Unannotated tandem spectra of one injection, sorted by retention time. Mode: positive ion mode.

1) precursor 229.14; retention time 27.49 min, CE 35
77.09 3
107.12 2
108.01 5
129.06 3
135.04 3
147.06 2
151.15 3
155.19 4
159.21 3
169.13 6
171.00 9
183.13 12
185.23 5
186.37 2
187.09 9
187.98 29
193.08 9
198.80 4
200.42 5
201.11 4
208.24 6
211.13 100
212.10 13
214.89 2
216.55 4
217.16 5
219.72 3
220.72 2
229.23 9

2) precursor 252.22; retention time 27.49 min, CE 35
196.19 8
207.14 100
209.32 5
210.20 29
211.17 7
223.28 14
224.26 30
228.80 3
234.19 12
235.38 3
237.21 15
252.19 5

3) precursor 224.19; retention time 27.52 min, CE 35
183.03 13
196.26 8
200.94 2
207.09 100
209.17 9

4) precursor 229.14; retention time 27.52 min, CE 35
77.05 4
95.06 4
107.16 3
108.07 7
123.15 2
133.06 3
147.08 3
148.13 5
151.14 3
159.27 5
169.16 4
170.95 6
173.24 6
178.49 2
183.15 10
185.09 7
186.46 4
187.16 15
188.05 11
193.17 9
200.00 3
201.13 8
205.70 2
208.38 11
211.14 100
212.16 14
214.28 2
216.82 6
219.56 2
229.25 9

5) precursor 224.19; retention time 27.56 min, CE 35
182.35 4
183.09 16
195.18 3
196.19 13
200.82 3
207.12 100
209.17 13

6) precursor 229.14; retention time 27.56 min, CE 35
76.97 5
81.21 2
108.02 4
133.02 5
135.21 4
148.13 6
151.20 4
159.14 3
169.23 3
171.16 7
173.07 3
183.08 8
184.96 3
187.03 10
188.03 19
193.15 8
199.43 2
201.13 8
207.99 8
208.78 5
211.10 100
212.10 12
214.26 2
220.06 3
229.08 9

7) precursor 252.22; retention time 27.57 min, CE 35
118.05 3
151.13 2
175.11 2
176.20 3
182.31 3
196.14 17
207.13 100
208.37 2
209.15 6
210.23 76
211.12 15
216.49 3
222.30 6
223.19 30
224.20 61
228.10 3
228.94 3
234.20 22
235.15 6
236.55 7
237.25 21
243.24 4
252.24 11

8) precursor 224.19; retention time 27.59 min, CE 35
182.33 5
182.98 27
195.10 3
196.13 20
200.78 3
207.04 100
208.08 5
209.17 22
224.15 2

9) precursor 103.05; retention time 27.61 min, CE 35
59.98 89
81.84 100
90.75 53
91.53 2

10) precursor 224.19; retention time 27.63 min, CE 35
167.94 2
180.09 2
182.84 53
195.19 7
196.19 31
200.98 6
206.20 9
207.14 100
208.11 5
209.19 32
224.13 5

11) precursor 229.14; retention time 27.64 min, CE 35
76.92 3
108.02 5
127.06 2
145.16 3
147.16 2
148.29 3
151.26 5
169.16 8
171.22 5
173.31 3
183.14 11
185.17 3
187.01 10
188.04 19
193.34 7
201.02 8
208.28 4
211.21 100
212.16 10
214.19 2
216.99 3
229.08 7

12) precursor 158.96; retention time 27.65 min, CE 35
72.05 3
90.92 14
96.97 100
100.99 3
106.98 4
112.99 9
114.13 5
114.96 20
117.02 10
118.05 17
128.94 11
131.14 8
137.96 5
138.70 3
141.14 5
146.82 6
147.53 3
149.49 2

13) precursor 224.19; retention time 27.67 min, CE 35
182.19 8
182.95 54
195.20 7
196.18 37
200.83 10
203.36 3
206.28 10
207.16 100
208.15 7
209.22 36
210.15 2
224.26 6

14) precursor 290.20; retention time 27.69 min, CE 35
125.18 7
154.14 6
169.15 9
171.13 12
172.32 9
184.78 8
189.84 5
191.27 6
205.32 9
219.35 9
222.25 6
223.33 6
226.63 13
227.23 10
231.12 9
233.22 16
234.38 8
244.33 7
245.21 15
246.30 19
247.24 18
248.39 36
249.20 73
255.16 7
260.37 17
261.34 18
262.35 11
266.96 32
270.14 10
272.30 100
273.18 69
274.42 61
275.32 55
276.29 15
281.16 15
290.34 23

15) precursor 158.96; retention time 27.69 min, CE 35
72.03 3
91.03 13
97.00 100
100.92 2
107.00 6
107.93 2
113.02 8
114.08 5
114.94 19
116.95 10
118.03 14
129.05 10
131.10 5
138.25 8
141.00 3
144.19 3
147.29 8
149.82 2

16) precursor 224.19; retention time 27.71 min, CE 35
164.11 2
178.07 4
180.12 3
182.28 14
183.06 63
195.31 15
196.29 38
200.85 8
203.46 2
207.08 100
208.09 7
209.16 49
210.18 3
224.34 6

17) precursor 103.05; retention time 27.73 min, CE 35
59.92 85
81.83 100
82.54 3
90.72 55
99.72 4

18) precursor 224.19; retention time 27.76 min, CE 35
164.16 5
165.24 3
178.11 4
182.24 21
183.09 86
195.28 13
196.13 48
200.28 2
201.00 7
206.28 13
207.17 100
208.19 7
209.19 64
210.16 3
224.10 7

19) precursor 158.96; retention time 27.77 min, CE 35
72.03 2
91.03 16
96.87 100
100.96 3
107.06 5
112.93 8
114.15 5
114.99 20
116.94 12
118.00 13
128.93 13
131.02 6
138.32 9
141.03 3
144.25 2
147.17 5
149.96 4
159.02 2

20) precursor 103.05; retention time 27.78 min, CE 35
59.91 100
81.43 20
82.06 75
90.72 63

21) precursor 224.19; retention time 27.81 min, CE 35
164.05 4
179.01 3
182.11 14
182.97 100
188.27 3
195.15 15
196.19 69
201.02 15
206.43 16
207.19 97
208.35 17
209.20 67
212.24 2
215.33 3
224.24 6

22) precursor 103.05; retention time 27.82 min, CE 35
60.01 80
81.86 100
82.57 3
90.36 16
90.99 44

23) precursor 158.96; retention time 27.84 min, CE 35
72.06 3
90.90 13
97.00 100
106.90 4
113.01 8
114.09 4
115.03 20
116.91 11
117.90 17
128.98 11
131.12 6
137.93 7
138.55 4
140.85 5
147.00 6
150.01 3

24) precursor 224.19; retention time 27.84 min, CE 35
164.05 3
178.05 3
182.24 15
183.11 94
195.19 10
196.19 59
200.89 10
203.39 2
206.10 12
207.19 100
208.15 9
209.20 60
210.11 3
212.28 2
214.80 3
224.28 9

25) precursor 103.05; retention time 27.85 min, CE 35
59.96 71
81.81 100
90.74 48
99.76 2

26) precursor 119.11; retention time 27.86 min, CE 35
56.99 3
58.08 3
60.08 17
69.07 56
73.07 4
90.35 3
91.01 28
96.44 3
98.42 100
100.95 10
104.62 2
106.14 2
107.28 60
108.01 4
109.96 59
110.56 5
113.95 3
116.23 7
119.03 30

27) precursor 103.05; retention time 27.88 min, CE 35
59.93 78
81.81 100
82.55 3
90.71 49

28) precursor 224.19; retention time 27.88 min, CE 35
164.18 3
166.14 3
178.14 3
182.12 16
183.09 97
195.15 15
196.24 69
200.95 15
203.35 3
206.14 10
207.16 100
208.17 15
209.15 62
210.14 5
215.19 3
224.18 5

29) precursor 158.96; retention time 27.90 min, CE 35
71.97 3
90.97 11
96.89 100
101.00 3
102.11 2
107.08 6
112.99 7
114.09 5
114.97 17
117.02 8
117.94 12
128.96 13
130.97 6
138.22 8
140.99 4
147.29 4
149.57 3

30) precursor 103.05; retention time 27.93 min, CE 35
59.94 100
81.81 95
82.66 3
90.72 65
99.90 2

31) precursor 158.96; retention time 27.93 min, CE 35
71.95 4
91.01 14
97.00 100
100.96 3
106.92 5
112.93 9
114.16 5
115.03 22
117.02 10
118.00 13
129.03 10
131.15 6
137.93 4
138.56 4
141.09 3
144.04 2
147.26 6
149.56 2

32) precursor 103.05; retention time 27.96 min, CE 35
60.00 88
81.84 100
90.72 61
91.58 4

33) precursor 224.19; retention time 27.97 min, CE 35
144.09 3
164.22 3
179.32 3
181.53 3
182.88 100
195.10 14
196.24 57
200.82 10
206.06 12
207.14 89
208.11 14
209.24 71
210.10 4
224.14 7

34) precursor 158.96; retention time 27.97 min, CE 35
72.00 3
90.99 15
96.99 100
107.02 4
112.91 8
114.10 4
115.03 22
116.92 8
117.88 11
129.00 14
131.03 7
138.17 9
141.13 3
147.38 6
149.55 3

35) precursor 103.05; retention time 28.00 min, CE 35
59.93 87
81.80 100
90.73 52

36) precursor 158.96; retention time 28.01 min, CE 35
72.05 5
90.96 19
96.93 100
106.97 6
112.92 10
114.06 7
114.99 19
116.95 9
117.91 14
128.87 11
131.00 8
138.28 5
141.00 6
146.84 4
147.63 4

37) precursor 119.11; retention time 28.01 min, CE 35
59.95 24
68.99 77
75.07 3
76.01 4
86.96 4
90.97 30
98.38 100
99.26 9
100.95 16
102.04 3
105.32 3
107.34 48
108.00 8
109.97 94
116.22 10
118.91 44

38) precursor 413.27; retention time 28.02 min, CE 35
171.13 10
189.05 6
195.34 2
221.18 2
223.24 3
253.24 2
255.19 4
259.38 2
269.41 3
281.58 5
297.22 3
299.36 4
301.19 100
303.33 3
309.39 2
325.47 4
328.24 6
329.01 2
343.08 3
345.01 2
351.38 4
353.40 6
354.28 22
355.44 7
356.68 2
367.15 8
369.53 2
370.55 3
372.07 9
377.51 2
383.74 5
389.89 4
395.30 85
396.27 3
404.38 3

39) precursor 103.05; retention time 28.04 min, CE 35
59.97 91
81.85 100
82.45 3
90.77 49
99.61 2

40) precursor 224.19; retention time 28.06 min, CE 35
164.18 3
178.13 3
179.21 2
182.26 16
183.07 100
194.54 3
195.21 15
196.20 60
200.72 16
206.18 17
207.21 95
208.21 11
209.21 72
210.26 3
214.63 3
215.27 3
224.02 7

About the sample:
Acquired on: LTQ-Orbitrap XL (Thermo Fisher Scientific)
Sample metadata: a blank or control run
Study: Medicago truncatula shoot metabolite analysis using stable isotopes
